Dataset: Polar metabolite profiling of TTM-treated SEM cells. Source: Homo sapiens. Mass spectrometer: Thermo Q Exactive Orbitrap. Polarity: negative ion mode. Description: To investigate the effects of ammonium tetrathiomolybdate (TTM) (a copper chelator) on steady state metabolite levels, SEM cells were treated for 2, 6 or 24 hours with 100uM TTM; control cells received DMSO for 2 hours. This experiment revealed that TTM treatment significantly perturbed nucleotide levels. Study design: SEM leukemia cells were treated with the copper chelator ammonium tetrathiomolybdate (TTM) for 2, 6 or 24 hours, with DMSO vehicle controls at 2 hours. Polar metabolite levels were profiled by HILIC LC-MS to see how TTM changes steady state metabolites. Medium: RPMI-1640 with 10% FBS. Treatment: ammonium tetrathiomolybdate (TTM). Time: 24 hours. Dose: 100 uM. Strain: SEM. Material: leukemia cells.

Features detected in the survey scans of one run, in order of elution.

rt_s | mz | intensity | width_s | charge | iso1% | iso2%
1112 | 547.826 | 8.8e5 | 21 | - | - | -
1112 | 123.971 | 7.5e5 | 26 | - | - | -
1112 | 375.922 | 6.1e5 | 17 | - | - | -
1112 | 147.962 | 5.4e5 | 29 | - | - | -
1112 | 555.825 | 5.2e5 | 22 | - | - | -
1112 | 102.990 | 4.9e5 | 28 | - | - | -
1112 | 378.885 | 4.2e5 | 24 | - | - | -
1112 | 760.756 | 3.7e5 | 15 | - | - | -
1112 | 983.672 | 3.7e5 | 23 | - | - | -
1112 | 692.783 | 3.1e5 | 15 | - | - | -
1112 | 505.847 | 3.1e5 | 10 | - | - | -
1112 | 213.971 | 3.1e5 | 18 | - | - | -
1112 | 595.816 | 2.9e5 | 17 | - | - | -
1112 | 454.351 | 2.6e5 | 16 | - | - | -
1112 | 628.829 | 2.3e5 | 8 | - | - | -
1112 | 81.991 | 2.2e5 | 20 | - | - | -
1113 | 124.001 | 1.9e6 | 15 | - | - | -
1113 | 164.978 | 1.0e6 | 28 | - | - | -
1113 | 182.988 | 7.2e5 | 31 | - | - | -
1113 | 190.943 | 6.9e5 | 22 | - | - | -
1113 | 228.941 | 5.7e5 | 26 | - | - | -
1113 | 99.006 | 5.1e5 | 25 | - | - | -
1113 | 792.243 | 3.8e5 | 16 | - | - | -
1113 | 686.278 | 3.8e5 | 20 | 2 | 64 | -
1113 | 683.441 | 3.4e5 | 16 | - | - | -
1113 | 732.092 | 2.8e5 | 16 | - | - | -
1113 | 381.879 | 2.7e5 | 10 | - | - | -
1113 | 699.773 | 2.5e5 | 17 | - | - | -
1113 | 103.413 | 2.1e5 | 15 | - | - | -
1113 | 103.412 | 1.9e5 | 22 | - | - | -
1113 | 128.980 | 1.8e5 | 30 | - | - | -
1114 | 402.883 | 2.4e6 | 23 | - | - | -
1114 | 314.899 | 2.3e6 | 22 | - | - | -
1114 | 579.810 | 2.1e6 | 17 | - | - | -
1114 | 368.383 | 1.6e6 | 22 | 2 | 69 | -
1114 | 336.900 | 1.6e6 | 24 | - | - | -
1114 | 453.849 | 1.4e6 | 21 | - | - | -
1114 | 507.834 | 1.1e6 | 22 | - | - | -
1114 | 134.973 | 7.8e5 | 30 | - | - | -
1114 | 508.848 | 7.8e5 | 10 | - | - | -
